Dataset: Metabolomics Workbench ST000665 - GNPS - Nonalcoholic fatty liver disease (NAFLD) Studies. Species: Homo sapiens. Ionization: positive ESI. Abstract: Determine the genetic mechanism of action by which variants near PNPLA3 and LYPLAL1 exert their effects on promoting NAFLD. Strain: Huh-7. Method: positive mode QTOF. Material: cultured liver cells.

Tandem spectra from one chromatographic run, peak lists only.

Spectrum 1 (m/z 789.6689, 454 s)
787.0877:162|606.5557:20|525.3759:32|
524.3713:23|185.0765:382|184.9636:29|
184.0738:999|125.0003:75|86.0981:34

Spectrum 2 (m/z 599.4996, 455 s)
599.5065:999|582.5207:42|564.5057:504|
563.5002:14|363.2907:12|341.2901:6|
340.2926:114|339.2898:92|337.2711:6|
328.2923:85|327.2902:66|313.2742:22|
312.2615:80|311.2591:101|300.2618:95|
299.2560:86|271.2430:10|269.2288:6|
265.2526:6|237.2244:11|205.1956:6|
135.1158:8|121.1038:11|109.1038:6|
107.0833:6|97.1039:6|95.0872:10|
81.0714:7

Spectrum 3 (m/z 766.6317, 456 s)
764.1616:28|706.4807:18|625.5118:999|
623.5165:12|581.5372:40|577.5362:13|
484.2829:24|467.3708:13|406.3080:103|
361.2732:183|339.2890:85|321.3167:20|
287.2350:12|203.1788:24|186.0787:32|
185.0771:23|184.0734:52|100.1128:154|
83.0872:12

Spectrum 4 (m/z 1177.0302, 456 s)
1177.0265:156|610.5375:999|608.5856:17|
593.5129:217|584.5234:465|575.5010:563|
567.4970:67|549.4866:307|339.2894:363|
337.2739:15|313.2739:257|311.2581:337|
285.2420:22

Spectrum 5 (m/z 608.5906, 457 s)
606.4448:62|591.4913:183|573.4865:910|
552.3301:634|551.3329:79|496.2707:672|
495.2621:195|440.2077:235|439.2189:33|
439.1982:62|384.1408:93|383.1485:43|
341.3040:283|339.2893:999|337.2749:186|
335.2601:122|327.0782:71|326.3007:28|
313.2766:282|311.2575:326|309.2430:214|
299.2623:39|285.2432:95|265.2530:28|
261.2220:28|243.2103:27|233.1887:67|
149.1321:29

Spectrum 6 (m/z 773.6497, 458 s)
773.6404:679|755.6452:14|632.5701:999|
631.5640:79|184.0741:314

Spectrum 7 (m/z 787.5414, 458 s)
787.5312:31|785.1428:12|785.0748:12|
646.5756:14|195.0363:609|185.0759:87|
184.0738:999|125.0005:25|116.9680:34

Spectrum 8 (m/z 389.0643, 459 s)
389.0656:56|371.0543:182|195.0364:999|
152.9893:21|134.9785:41|116.9688:316

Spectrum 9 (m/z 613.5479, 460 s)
613.5484:422|596.5208:104|578.5118:999|
577.5089:45|576.5056:62|342.2986:237|
341.2961:434|340.2921:380|339.2874:163|
338.2768:38|316.2812:30|315.2791:67|
314.2705:153|313.2654:220|312.2617:176|
311.2579:79|266.2553:12|238.2249:10|
135.1172:12

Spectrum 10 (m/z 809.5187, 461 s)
802.6227:26|791.6584:43|774.6257:73|
750.5789:121|750.5066:79|668.5676:15|
628.5821:11|626.5819:50|626.5256:62|
625.5215:11|615.4920:999|611.5953:16|
604.5329:56|510.3869:58|509.3775:54|
492.3797:14|339.3008:10|227.1262:13|
217.0178:296|184.0734:92|146.9822:13

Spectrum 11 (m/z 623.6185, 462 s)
623.6160:999|621.6125:13|606.5171:76|
588.5040:190|575.5061:15|565.5641:110|
364.2914:20|350.2758:45|349.2731:29|
339.2895:23|337.2745:13|328.2911:17|
326.2790:15|314.2777:235|313.2738:250|
311.2577:18|310.3132:16|300.2612:76|
299.2580:97|290.2559:11|289.2533:11|
282.2780:17|276.2397:30|275.2347:31|
258.2310:24|257.2276:13|191.1794:11|
59.0628:281

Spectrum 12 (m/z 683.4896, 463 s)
683.4877:99|666.4620:999|665.4612:46|
610.4006:265|609.3942:86|608.3989:16|
554.3359:160|553.3326:112|552.3304:18|
498.2746:87|497.2701:131|496.2701:36|
442.2128:19|441.2127:19|440.2059:14

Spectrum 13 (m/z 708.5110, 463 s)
708.5108:999|706.2678:9|673.5775:15|
663.4528:678|661.3264:9|607.3912:338|
575.5149:7|567.5582:14|551.3268:259|
498.2759:7|497.2547:9|495.2639:204|
439.2009:45|383.1404:9|144.1022:12

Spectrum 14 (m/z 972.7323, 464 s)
972.7323:816|954.7194:999|951.6078:11|
792.6981:23|792.6705:40|778.6219:22|
648.6280:137|630.6151:840|614.6236:21|
612.6021:146|600.6069:11|565.5874:14|
282.2785:17|264.2672:128

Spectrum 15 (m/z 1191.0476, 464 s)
1191.0452:218|636.5555:54|619.5286:11|
610.5385:999|601.5179:24|598.5386:546|
593.5106:86|581.5122:75|575.5021:478|
572.5773:12|563.5020:343|339.2891:316|
337.2721:80|327.2880:56|325.2733:28|
313.2732:285|311.2580:118|299.2570:89|
263.2375:13

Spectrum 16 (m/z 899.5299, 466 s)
899.5247:739|882.5822:18|841.6555:74|
841.6209:66|839.4626:12|837.6276:12|
714.6487:20|623.6239:10|615.4880:20|
587.5516:72|565.5615:23|237.0826:999|
195.0358:209|184.0707:40|116.9691:42

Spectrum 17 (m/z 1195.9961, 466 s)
1196.0013:419|641.5115:56|615.4953:999|
603.4969:577|589.5533:31|588.5506:61|
587.5486:36|565.5666:665|327.3377:11|
310.3099:12|309.3255:12|299.3068:12

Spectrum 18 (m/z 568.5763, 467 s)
568.5739:999|551.5514:7|550.5507:45|
330.3468:19|329.3424:46|328.3393:39|
327.3348:11|313.3185:54|312.3166:142|
311.3137:159|310.3236:69|309.3241:15|
302.3082:18|301.3100:35|300.3077:41|
299.3058:18|285.2872:30|284.2851:135|
283.2817:120|282.2918:67|281.2935:15

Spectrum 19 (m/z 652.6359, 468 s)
652.6301:322|565.5648:999|547.5616:12|
327.3365:80|310.3102:111|309.3267:65|
299.3050:83|282.2790:118|281.2953:54|
59.0628:11

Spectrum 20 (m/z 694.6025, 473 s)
692.3088:10|677.5240:24|677.4728:17|
676.6384:14|579.5333:999|577.6934:12|
407.2600:20|339.2965:30|313.2737:12|
100.1120:29|88.0763:47

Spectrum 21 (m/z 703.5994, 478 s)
701.3428:28|668.5379:41|668.5234:47|
618.5184:66|509.2919:30|195.0359:29|
184.0733:615|59.0631:999

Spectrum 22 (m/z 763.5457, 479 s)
578.5310:23|195.0360:999|185.0762:110|
184.0737:656|116.9693:49

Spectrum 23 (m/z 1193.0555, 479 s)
1193.0479:218|1176.0894:50|624.5569:999|
612.5544:565|612.5178:45|607.5229:98|
598.5407:386|595.5308:79|589.5205:482|
586.5411:146|581.5852:109|581.5102:101|
580.5766:126|579.5858:83|578.5521:47|
577.5161:306|569.5086:46|563.5153:126|
563.4885:109|560.5212:52|559.5052:46|
551.5037:231|339.2880:420|327.2864:87|
325.2744:173|313.2743:358|299.2640:29|
184.0668:26

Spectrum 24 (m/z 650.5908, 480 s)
633.5449:264|632.5969:24|615.5341:999|
541.4962:16|391.3213:11|379.3217:14|
377.3083:19|365.3055:103|363.2912:30|
353.3050:57|351.2900:456|339.2898:639|
337.2747:37|327.2900:74|325.2738:110|
313.2742:25|311.2585:13|299.2600:20|
277.2534:29|265.2529:16|259.2430:18|
135.1170:13|121.1014:10

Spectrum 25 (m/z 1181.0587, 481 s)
1181.0588:232|612.5545:999|595.5283:140|
587.5450:19|586.5396:328|577.5179:590|
569.5129:56|551.5021:440|341.3049:19|
339.2894:257|313.2737:415|311.2563:10

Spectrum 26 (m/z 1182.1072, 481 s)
613.5577:411|612.5548:361|596.5317:38|
595.5258:47|588.5486:12|587.5471:999|
586.5380:120|578.5205:213|577.5162:213|
570.5169:18|569.5123:18|552.5062:148|
551.5023:162|537.5380:11|340.2926:49|
339.2887:122|314.2764:76|313.2739:198

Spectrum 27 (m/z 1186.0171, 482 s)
1186.0142:500|617.5099:999|603.5848:11|
591.4932:333|590.5573:11|589.5523:18|
588.5432:12|587.5504:17|566.5726:17|
565.5646:305

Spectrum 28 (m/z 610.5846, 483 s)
593.5856:37|593.5157:127|577.5024:22|
575.5036:999|565.5665:540|537.5269:30|
365.3030:31|355.0814:12|341.3072:31|
339.2886:661|337.2758:107|327.3332:68|
326.3303:21|313.2754:211|311.2574:482|
310.3093:193|309.3253:44|299.3048:45|
282.2794:135|281.2971:61|281.0503:18|
270.2426:28|266.9848:15|265.2552:45|
237.2273:28|135.1210:19|121.1036:20|
81.0737:14

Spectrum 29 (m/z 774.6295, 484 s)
772.1306:15|633.5790:999|397.3672:15|
195.0375:11|184.0736:470

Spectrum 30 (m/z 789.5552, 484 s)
789.5442:30|787.1491:14|648.5955:18|
195.0362:453|186.0779:15|185.0760:75|
184.0735:999|124.9996:21|116.9683:23|
86.0973:12

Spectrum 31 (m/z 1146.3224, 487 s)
1146.3188:999|1142.5900:7|1111.2900:94|
1095.3123:5|836.6928:5|836.1681:19|
836.1318:5|835.6682:21|835.1639:7|
816.6406:8|741.2220:7|651.1398:7|
577.1215:7|537.5266:7|519.1415:16|
503.1029:31|445.1198:81|429.0903:98|
415.0399:7|371.1020:115|355.0702:125|
341.0154:25|297.0778:7|295.1054:9|
281.0503:39|267.0018:11|221.0862:6

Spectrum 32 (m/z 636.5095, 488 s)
619.5673:33|619.5318:223|618.6166:77|
603.5380:113|601.5191:999|537.5382:338|
367.3292:41|365.3059:53|363.2889:159|
341.3036:136|339.2906:753|337.2753:309|
335.2549:52|331.2839:52|313.2742:910|
311.2574:66|299.3064:63|289.2553:136|
282.2794:71|281.2980:64|271.2430:89|
262.2513:29|261.2223:25|245.2238:50|
243.2147:30|147.1138:28|135.1179:28|
121.1019:51

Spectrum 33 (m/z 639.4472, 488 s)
637.5255:16|622.5461:179|621.5439:14|
606.1485:47|605.5692:17|604.5342:999|
603.5339:152|602.6037:29|368.3247:13|
366.3088:38|365.3062:30|342.3091:13|
341.3063:13|340.2925:847|339.2886:884|
338.2114:18|314.2786:41|313.2747:46|
266.2572:57|265.2534:69|248.2469:25|
247.2429:31|149.1329:18|135.1175:30|
121.1022:24|109.1028:13|95.0872:15|
83.0875:12

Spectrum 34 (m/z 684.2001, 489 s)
684.2020:999|667.1833:7|489.0580:18|
475.0038:10|429.0889:320|415.0329:6|
400.9838:26|359.0243:15|355.0697:132|
341.0177:213|324.9878:7|299.0598:5|
295.1018:16|281.0511:35|266.9995:30|
239.0928:5|225.0424:7|223.0657:5|
221.0842:60|207.0324:30|147.0654:17|
73.0476:9

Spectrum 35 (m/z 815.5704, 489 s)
815.5679:87|813.0879:31|797.6833:16|
195.0365:999|186.0770:14|185.0759:40|
184.0738:694|125.0002:19|116.9683:48

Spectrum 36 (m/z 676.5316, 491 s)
659.5580:814|641.5483:964|567.5110:17|
391.3204:55|389.3022:15|379.3195:22|
377.3048:656|365.3030:15|363.2887:18|
359.2941:17|353.3041:56|339.2894:999|
337.2728:13|327.2891:28|325.2733:59|
317.2837:16|313.2751:21|303.2673:175|
299.2623:12|285.2577:103|265.2523:23|
219.2106:16|205.1951:24|191.1790:18|
173.1320:13|149.1318:13|135.1173:23|
121.1014:22

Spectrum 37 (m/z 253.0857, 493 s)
253.0888:117|195.0356:999|193.0019:11|
152.9884:25|134.9784:61|116.9677:734|
114.9531:27|88.9375:26|59.0625:454

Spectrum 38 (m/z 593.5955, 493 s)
593.5948:999|591.6949:48|575.5856:71|
355.3684:14|338.3407:43|337.3570:13|
327.3364:644|326.2965:9|310.3100:740|
309.3261:716|299.3050:13|282.2780:32|
281.2949:13

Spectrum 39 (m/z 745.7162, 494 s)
745.7086:137|685.5062:957|646.6113:331|
643.5334:28|630.5475:23|629.4689:27|
628.5995:999|625.4699:27|615.5819:53|
610.5912:96|604.5321:429|603.5421:34|
431.3487:31|421.2554:38|403.2515:172|
375.2526:44|373.2504:16|365.2351:63|
347.2259:583|339.2180:33|321.2081:220|
280.2589:46|262.2510:220|250.2535:21|
195.0354:26|184.0721:49|153.1359:19|
100.1110:19

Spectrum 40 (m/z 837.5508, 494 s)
820.6893:17|820.6495:17|778.6075:636|
654.6150:295|653.6005:25|643.5240:999|
641.4628:21|632.6568:21|217.0162:277|
184.0737:45

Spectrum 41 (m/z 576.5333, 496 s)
576.5320:999|574.6691:10|550.6667:9|
550.6244:299|518.5549:6|496.4197:9|
382.4469:130|310.3335:34|298.3548:27|
296.3267:12|237.0894:6|236.2377:6|
195.0335:7|107.0520:6|100.1127:5

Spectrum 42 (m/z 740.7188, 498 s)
740.7269:500|738.2003:63|723.5904:999|
705.5833:497|680.6655:185|658.5463:498|
599.5047:539|593.5982:685|551.5071:120|
523.4684:73|495.4042:131|467.3737:406|
441.3394:353|439.3367:67|415.3311:69|
395.3171:106|391.3212:111|389.3069:119|
387.2942:65|367.3221:60|367.3029:115|
365.3026:129|339.2881:552|327.3380:59|
313.2719:66|310.3055:63|309.3334:75|
130.1237:83

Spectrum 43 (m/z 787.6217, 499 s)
787.6210:999|785.0999:10|593.5942:95|
327.3362:9|310.3101:9|195.0362:788|
185.0762:11|184.0733:149|152.9892:8|
134.9790:12|116.9682:58

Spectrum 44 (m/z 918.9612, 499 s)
918.9678:502|858.4532:11|836.6720:23|
593.5921:15|549.4882:15|326.3782:999|
184.0737:75

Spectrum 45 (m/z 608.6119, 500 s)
590.5849:999|573.4828:13|572.5767:95|
560.5744:31|268.2639:43|264.2697:11|
254.2474:36|250.2526:263|238.2535:24|
236.2370:236|224.2368:16

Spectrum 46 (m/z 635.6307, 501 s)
617.6040:999|617.5456:12|616.6009:10|
599.5927:111|587.5920:28|339.2854:10|
280.2632:11|269.2680:23|268.2621:32|
265.2707:18|264.2687:26|263.2557:47|
262.2527:56|251.2563:152|250.2523:220|
238.2529:23|236.2370:12

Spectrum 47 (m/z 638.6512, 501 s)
638.6447:67|621.5419:82|620.6061:18|
603.5336:999|593.5962:474|367.3224:11|
365.3055:22|341.3052:137|339.2895:934|
337.2746:47|327.3365:63|313.2737:46|
310.3109:121|309.3268:55|265.2523:23|
263.2371:11|247.2436:14

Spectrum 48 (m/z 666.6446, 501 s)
649.5605:399|648.6259:117|631.5558:999|
593.5959:39|575.5021:148|567.5731:54|
561.4843:31|547.4714:33|395.3159:358|
393.3257:71|392.3255:55|381.2991:31|
369.3027:26|367.2833:269|366.3079:89|
365.3003:101|364.2924:85|363.2906:40|
343.3117:81|342.3088:143|341.2985:188|
340.2940:148|339.2896:98|315.2812:40|
314.2783:91|313.2736:58|311.2938:57|
290.2567:31

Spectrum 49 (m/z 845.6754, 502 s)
845.6797:999|828.6850:11|827.6953:9|
810.6978:10|787.6198:379|787.5589:9|
786.6022:10|772.5460:13|758.5852:15|
750.4671:9|695.5542:11|683.6767:39|
666.6384:15|665.6569:13|660.5867:15|
651.6486:819|649.5643:15|625.5165:9|
615.5831:21|593.5961:29|253.0898:270|
196.0416:9|195.0365:186|186.0794:11|
185.0770:15|184.0741:67|173.0774:11|
59.0625:43

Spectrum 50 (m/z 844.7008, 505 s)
841.9643:40|826.6981:76|809.6609:62|
786.5972:999|784.5927:100|682.6705:155|
664.6497:102|659.5827:95|523.3887:34|
196.0384:130|195.0361:371|186.0770:55|
185.0769:145|184.0729:622|116.9687:28

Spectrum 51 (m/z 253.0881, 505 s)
253.0880:98|195.0360:999|152.9884:23|
134.9780:63|116.9682:743|114.9519:32|
88.9371:26|59.0630:446
